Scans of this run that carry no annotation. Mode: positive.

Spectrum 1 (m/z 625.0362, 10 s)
393.9717:3 455.9888:3 475.9928:3 477.9906:5 540.0073:12 558.0167:4 622.0286:100 623.0320:20

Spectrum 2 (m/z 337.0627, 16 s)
103.9859:5 132.0027:55 134.0196:4 138.0526:15 146.0190:37 160.0355:10 164.0314:5 175.0461:19 178.0089:27 182.0390:4 203.0765:33 204.0248:67 205.0292:4 217.0583:5 221.0192:7 221.0510:12 221.0886:6 231.0554:5 233.0514:18 235.0653:9 247.0648:7 253.0376:5 261.0465:13 279.0571:74 280.0594:8 289.0568:5 317.0583:6 337.0628:100

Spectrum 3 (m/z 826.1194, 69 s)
188.0712:36 189.0732:5 205.0965:13 622.0288:100 623.0285:12 624.0355:3

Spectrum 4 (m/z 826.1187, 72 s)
146.0612:3 188.0712:28 189.0726:4 205.0983:13 206.1011:3 622.0283:100 623.0317:16 624.0335:3

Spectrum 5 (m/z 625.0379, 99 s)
393.9713:3 475.9954:2 477.9901:5 540.0057:11 558.0170:4 622.0284:100 623.0318:20

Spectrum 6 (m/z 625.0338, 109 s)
393.9701:3 455.9892:2 475.9948:3 477.9901:5 540.0060:13 558.0172:4 622.0286:100 623.0314:20

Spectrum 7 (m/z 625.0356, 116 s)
393.9724:3 455.9875:2 475.9955:2 477.9898:4 540.0065:12 558.0181:4 622.0289:100 623.0312:20

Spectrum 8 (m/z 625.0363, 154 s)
393.9721:3 455.9870:2 475.9944:2 477.9895:4 540.0063:12 558.0171:4 622.0288:100 623.0315:20

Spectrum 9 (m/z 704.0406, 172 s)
86.0955:8 602.0191:8 622.0384:6 644.0090:100 645.0126:20

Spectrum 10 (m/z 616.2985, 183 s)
204.9807:21 224.9852:13 291.9365:14 331.9532:32 336.9516:13 351.9574:19 395.9712:14 413.9696:15 415.9726:16 455.9889:23 477.9949:63 540.0070:100 558.0222:38

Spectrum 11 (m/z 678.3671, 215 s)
74.0604:4 86.0963:5 128.1097:4 173.1290:100 174.1323:8 175.1203:12 183.1486:6 186.0906:4 201.1239:32 240.1336:11 258.1461:20 304.1664:6 311.1733:4 327.1663:10 329.1813:8 339.2031:10 345.1778:10 397.1819:4 412.2614:4 430.2605:4 432.2193:6 440.2494:6 511.2894:7 622.0197:5 625.3330:5 642.3555:34 643.3573:12 644.3591:4

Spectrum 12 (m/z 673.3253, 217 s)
86.0964:52 102.0537:13 104.0517:31 170.0653:6 188.0756:17 197.1327:7 215.1373:8 216.0982:7 233.0958:52 233.1493:12 234.1517:6 235.0944:8 237.1382:6 261.0898:100 262.0968:11 298.1509:8 326.1446:9 374.1766:20 427.1960:13 438.1594:7 455.1910:16 548.7623:7 557.2498:37 557.7487:22 558.2542:12 599.7985:8 613.8069:8 659.3139:21

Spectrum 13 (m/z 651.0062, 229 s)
70.0653:20 136.0747:32 145.0621:10 157.1117:7 165.0541:20 182.0822:47 183.0820:8 193.0992:10 202.0822:12 239.1049:47 240.1089:6 259.1060:10 296.1270:9 415.1927:8 422.1632:6 440.1739:6 470.2546:8 486.2396:6 531.8050:6 540.3058:12 540.7986:14 554.2977:100 554.8034:70 555.2982:24 594.3166:6 602.8243:12 603.3123:7 622.0286:7

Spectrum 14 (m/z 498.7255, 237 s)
110.0703:29 120.0808:100 121.0850:10 166.0859:30 167.0916:4 180.0799:3 187.1103:7 220.1168:3 221.1312:3 225.0981:5 226.1018:4 237.1421:3 282.1190:4 313.1545:4 321.1252:3 334.1476:6 351.1450:4 352.1621:23 353.1656:3 357.9089:3 362.1484:3 373.1538:3 411.2021:4 434.1858:4 439.2013:8 470.2012:5 478.1987:7 496.2201:6

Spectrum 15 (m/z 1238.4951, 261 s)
244.0903:12 316.1162:9 373.1336:18 382.1741:18 430.1561:13 473.1663:15 497.1974:25 594.2118:9 603.1895:9 611.2419:43 612.2374:18 722.2728:10 723.2698:13 740.2838:100 741.2806:44 742.2939:10 852.3029:32 869.3341:41 870.3253:14 871.3206:10 909.3354:20 926.3499:40 927.3462:24 928.3433:8 1073.4150:42 1074.4167:28 1222.4924:8 1238.4873:9

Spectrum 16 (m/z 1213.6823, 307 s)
86.0954:2 147.1119:2 169.1350:6 310.2111:3 367.2360:2 381.2138:4 382.2160:1 383.2208:1 395.2359:6 411.2598:1 439.2557:7 440.2638:2 492.2625:1 492.2901:1 508.2772:2 510.2517:4 511.2579:2 526.2878:3 563.3575:2 591.3549:6 592.3517:2 623.3506:4 704.4411:3 705.4337:1 801.4477:2 819.4607:6 1195.6730:2 1213.6855:100

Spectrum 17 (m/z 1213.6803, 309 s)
169.1350:9 294.1832:6 310.2165:8 367.2306:9 381.2114:12 395.2440:6 439.2538:11 526.2805:6 1213.6809:100

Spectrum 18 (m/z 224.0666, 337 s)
191.0018:73 192.0030:16 194.9959:12 207.0329:87 208.0314:21 209.0126:100 210.0086:11 211.0122:14

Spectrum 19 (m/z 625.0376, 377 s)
393.9724:3 455.9886:3 475.9946:3 477.9910:5 540.0070:12 558.0173:4 622.0291:100 623.0323:19

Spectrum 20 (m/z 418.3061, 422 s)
90.0547:15 114.0667:4 132.0771:100 133.0791:3 339.1565:2 347.9824:2 418.3114:14

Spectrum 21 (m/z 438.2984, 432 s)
155.0091:6 266.2859:100 267.2858:15 284.2973:15 285.2952:4 335.1899:4 364.2608:5 383.1854:4 420.2874:6

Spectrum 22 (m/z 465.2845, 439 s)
98.9831:7 142.0267:3 154.1602:3 292.2515:4 292.3011:100 293.3037:24 310.3089:29 311.3110:8 390.2774:9 446.3025:5 447.3017:3 465.2832:69

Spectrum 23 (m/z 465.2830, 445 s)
93.0688:5 95.0855:5 117.0713:7 119.0843:5 121.1024:7 129.0690:4 133.0996:12 135.1198:5 147.1188:5 171.1159:4 175.1484:10 203.1798:12 245.2312:5 269.2273:10 287.2363:15 292.3023:34 293.3018:4 299.2384:6 310.3086:10 361.2082:8 366.1974:4 379.2124:5 431.2781:4 449.2910:7 465.2842:100

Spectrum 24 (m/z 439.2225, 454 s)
81.0710:10 105.0683:8 107.0866:9 111.0779:10 123.1188:14 137.0936:7 145.1029:7 155.0098:9 157.0988:9 175.1496:11 176.9925:36 185.1301:10 187.1530:7 189.1635:9 199.1514:13 203.1814:14 243.2123:10 245.2289:8 269.2239:13 287.2360:24 288.2391:9 439.2242:100

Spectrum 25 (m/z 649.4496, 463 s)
649.3196:2 649.4504:100

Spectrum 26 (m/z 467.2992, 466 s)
89.0609:4 133.0847:22 147.1155:4 155.0114:9 177.0893:4 283.1754:6 294.3166:100 295.3189:16 312.3283:15 337.2036:8 448.3166:9 465.2879:5 467.2985:56

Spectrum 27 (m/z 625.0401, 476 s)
393.9701:2 455.9892:2 475.9949:3 477.9895:4 540.0068:12 558.0178:4 622.0288:100 623.0316:20

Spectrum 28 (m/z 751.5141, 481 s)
109.1023:3 491.3802:3 493.3856:10 751.5162:100

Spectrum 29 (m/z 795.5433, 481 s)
795.5444:100

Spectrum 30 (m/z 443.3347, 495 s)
176.9940:8 177.0923:4 229.0501:4 441.2390:18 443.3335:100

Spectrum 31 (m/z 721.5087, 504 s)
256.8169:3 343.2207:3 373.2116:6 622.0203:3 721.5087:100

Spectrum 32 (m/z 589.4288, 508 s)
393.9758:2 411.9818:2 475.9908:2 531.3083:2 558.0143:5 586.0515:3 589.4293:100

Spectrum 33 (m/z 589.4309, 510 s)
198.0303:5 558.0155:14 586.0448:9 589.4307:100

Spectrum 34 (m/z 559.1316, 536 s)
80.9470:2 133.0869:1 223.0657:5 224.0631:5 225.0586:6 226.0425:2 226.0660:2 227.0403:3 266.9975:2 268.0027:2 268.9989:2 269.9856:1 283.0402:1 285.0089:2 286.0086:2 287.0085:6 299.0612:2 300.0648:2 301.0604:5 337.2333:2 355.0708:3 356.0690:3 357.0687:10 358.0701:4 359.0778:2 361.0235:2 557.3994:1 559.1322:100

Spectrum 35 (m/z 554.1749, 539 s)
73.0465:9 80.9496:6 91.0578:8 167.0545:18 223.0638:100 224.0664:15 225.0427:45 226.0425:12 227.0313:8 267.0009:26 281.0519:25 282.0544:11 285.0122:45 286.0083:15 297.0812:7 299.0614:92 300.0635:20 301.0607:20 303.0234:7 341.0242:6 355.0707:93 356.0686:31 357.0695:26 371.1017:26 372.1076:11 373.1010:7 551.6300:34 552.6437:6

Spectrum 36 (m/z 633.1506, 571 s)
73.0462:2 223.0636:6 224.0647:3 225.0591:8 226.0460:2 227.0402:2 266.9968:2 283.0532:2 285.0075:4 286.0073:3 287.0095:4 299.0654:4 300.0613:4 301.0590:8 302.0597:2 355.0721:8 356.0694:6 357.0690:16 358.0672:5 359.0288:3 360.0400:2 361.0257:3 371.1021:2 372.1021:2 373.0985:3 374.0933:2 431.0861:2 633.1496:100

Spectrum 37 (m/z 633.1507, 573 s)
168.0573:2 223.0638:5 224.0631:2 225.0409:3 225.0615:4 227.0461:3 267.0076:2 267.9961:2 282.0593:3 283.0510:2 285.0096:6 286.0102:4 287.0078:3 288.0077:2 299.0630:6 301.0610:4 303.1625:2 342.7742:3 343.0135:2 355.0687:9 356.0723:10 357.0692:19 358.0693:8 359.0385:2 361.0269:4 373.0972:5 375.0917:2 633.1505:100

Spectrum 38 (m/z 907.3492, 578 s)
284.8078:1 399.2218:1 402.2617:1 691.2530:1 886.3698:2 887.3694:2 907.3506:100

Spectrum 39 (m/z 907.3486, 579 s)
284.8157:4 301.9459:2 907.3494:100

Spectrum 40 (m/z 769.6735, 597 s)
107.9676:4 164.9872:8 179.0004:30 180.0032:6 180.9782:13 181.0029:4 184.8899:14 194.9968:19 196.9749:4 197.0123:20 198.9992:5 210.9916:7 213.0053:29 214.9871:7 229.0015:30 231.0047:9 232.9997:7 247.0135:10 267.0901:8 267.1182:5 281.1075:7 284.8146:6 301.0899:5 435.2836:10 449.3031:4 517.3986:5 769.6767:100

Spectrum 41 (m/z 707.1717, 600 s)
73.0481:2 209.0793:1 223.0649:7 224.0645:3 225.0503:3 268.9981:2 282.0566:2 284.8157:2 285.0123:2 286.0107:2 297.0839:2 299.0609:4 300.0676:4 301.0580:5 342.0230:2 355.0688:10 356.0715:6 357.0692:17 358.0716:2 359.0290:5 360.0291:4 361.0263:6 362.0318:2 371.1029:2 372.0983:3 373.0989:3 431.0861:3 707.1690:100

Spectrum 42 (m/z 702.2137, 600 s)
73.0463:6 149.0467:6 167.0552:12 223.0638:47 224.0660:8 225.0461:15 266.9995:8 281.0524:14 285.0103:22 286.0089:5 297.0825:12 299.0639:37 300.0652:13 301.0638:9 341.0172:14 355.0714:100 356.0710:39 357.0673:19 358.0681:6 359.0298:39 360.0292:16 361.0278:8 371.1024:33 372.1013:8 373.0952:6 429.0880:24 430.0899:9 445.1217:6

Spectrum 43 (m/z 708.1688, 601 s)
223.0663:3 224.0639:3 225.0641:2 282.0507:2 285.0106:2 287.0132:1 298.0779:1 300.0605:1 301.0608:4 302.0610:2 303.0293:1 355.0655:2 356.0681:4 357.0696:6 358.0724:5 359.0648:3 359.9997:1 361.0268:2 362.0260:1 363.0159:1 371.0946:1 372.1064:2 374.0944:2 430.0899:2 431.0804:1 432.0837:2 447.1227:1 708.1688:100

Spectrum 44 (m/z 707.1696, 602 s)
73.0464:3 167.0571:2 223.0640:6 224.0650:2 225.0426:4 225.0639:4 267.9990:2 281.0470:2 285.0103:3 287.0082:3 299.0639:8 300.0646:6 301.0593:5 343.0153:3 355.0722:11 356.0722:5 357.0699:15 358.0708:5 359.0305:6 360.0327:3 361.0277:4 362.0319:3 373.0957:2 374.0945:2 375.0800:2 429.0925:2 431.0917:5 707.1685:100

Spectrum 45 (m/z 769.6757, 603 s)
165.9898:5 179.0006:16 180.0008:4 180.9818:8 194.9973:20 196.9754:15 197.0105:22 198.0161:6 198.9912:7 210.9949:8 213.0045:22 214.9865:12 229.0038:20 232.9930:5 247.0155:8 249.0788:4 267.0870:6 277.1014:4 281.1082:8 284.8169:4 435.2822:9 449.2928:7 517.3869:6 769.6763:100

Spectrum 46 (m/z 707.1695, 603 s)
64.9765:3 73.0470:5 223.0630:7 224.0630:2 225.0617:6 226.0425:3 283.0478:2 284.8185:2 285.0091:7 299.0619:4 300.0620:3 301.0587:5 343.0103:3 355.0767:10 356.0694:6 357.0685:16 358.0708:4 359.0309:4 361.0279:7 371.0977:3 373.0984:6 391.1757:2 429.0829:2 431.0857:5 432.0854:2 541.0047:2 707.1677:100

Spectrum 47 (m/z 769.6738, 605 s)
164.9869:12 179.0046:25 180.9799:14 194.9951:18 195.9942:4 196.9808:5 197.0113:32 198.0133:8 198.9903:7 210.9906:15 213.0075:16 214.9869:14 229.0028:31 230.0041:5 231.0001:5 231.0187:6 247.0155:6 248.0081:4 263.0992:8 265.0766:5 267.0927:4 281.1049:9 284.8181:5 417.2730:5 435.2754:11 436.2833:5 450.3050:4 769.6776:100

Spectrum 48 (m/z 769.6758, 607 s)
164.9869:9 179.0019:17 180.9782:5 190.9018:3 194.9968:25 196.9773:5 197.0100:15 198.0141:4 198.9936:7 210.9852:3 213.0053:19 214.9872:3 229.0025:26 230.0058:5 233.0006:4 247.0162:3 249.0835:3 250.0835:4 263.0952:4 267.1239:3 281.1098:4 284.8185:5 285.8074:4 435.2832:9 436.2908:5 519.3819:3 546.6401:3 769.6764:100

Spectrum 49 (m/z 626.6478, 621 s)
164.9221:6 190.9047:7 212.9200:3 223.0667:7 285.0141:3 292.9423:3 331.9496:4 333.9500:3 336.9526:3 355.0694:10 359.0355:3 394.9738:4 414.9744:4 415.9721:3 456.9917:3 476.0015:4 477.9867:3 478.9879:7 479.9917:4 540.0014:8 541.0141:11 542.0060:5 559.0141:4 560.0212:3 622.0286:13 623.0300:100 624.0339:81 625.0347:12

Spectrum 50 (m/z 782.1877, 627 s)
73.0458:3 149.0450:5 223.0640:7 224.0673:6 225.0645:6 281.0515:4 283.0529:3 285.0088:3 299.0632:6 300.0611:4 301.0587:8 302.0627:4 303.0187:3 355.0698:6 356.0747:7 357.0679:16 358.0710:7 359.0312:4 359.0608:3 360.0272:6 361.0274:3 362.0248:4 371.1023:4 373.1013:6 374.1019:4 430.0884:4 431.0851:4 782.1886:100

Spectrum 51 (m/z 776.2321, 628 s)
149.0465:6 167.0563:9 223.0642:39 224.0653:5 225.0448:11 267.0002:9 281.0512:17 285.0117:20 286.0084:4 297.0840:10 299.0633:42 300.0640:14 301.0605:6 341.0198:11 355.0710:100 356.0725:34 357.0704:19 359.0299:36 360.0296:14 361.0291:6 371.1011:32 372.1028:12 373.0909:9 415.0386:8 429.0907:25 430.0875:10 431.0858:9 445.1199:8

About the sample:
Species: Homo sapiens
Instrument: maXis
Study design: Human plasma from a cohort with HIV, AIDS and depression, plus healthy participants, was profiled to test a low-biomass untargeted metabolomics protocol. Groups are defined by health status, and extraction blanks are included.
Material: blood plasma
Clinical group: depression
Extract: ethanol-water (9:1)
Method: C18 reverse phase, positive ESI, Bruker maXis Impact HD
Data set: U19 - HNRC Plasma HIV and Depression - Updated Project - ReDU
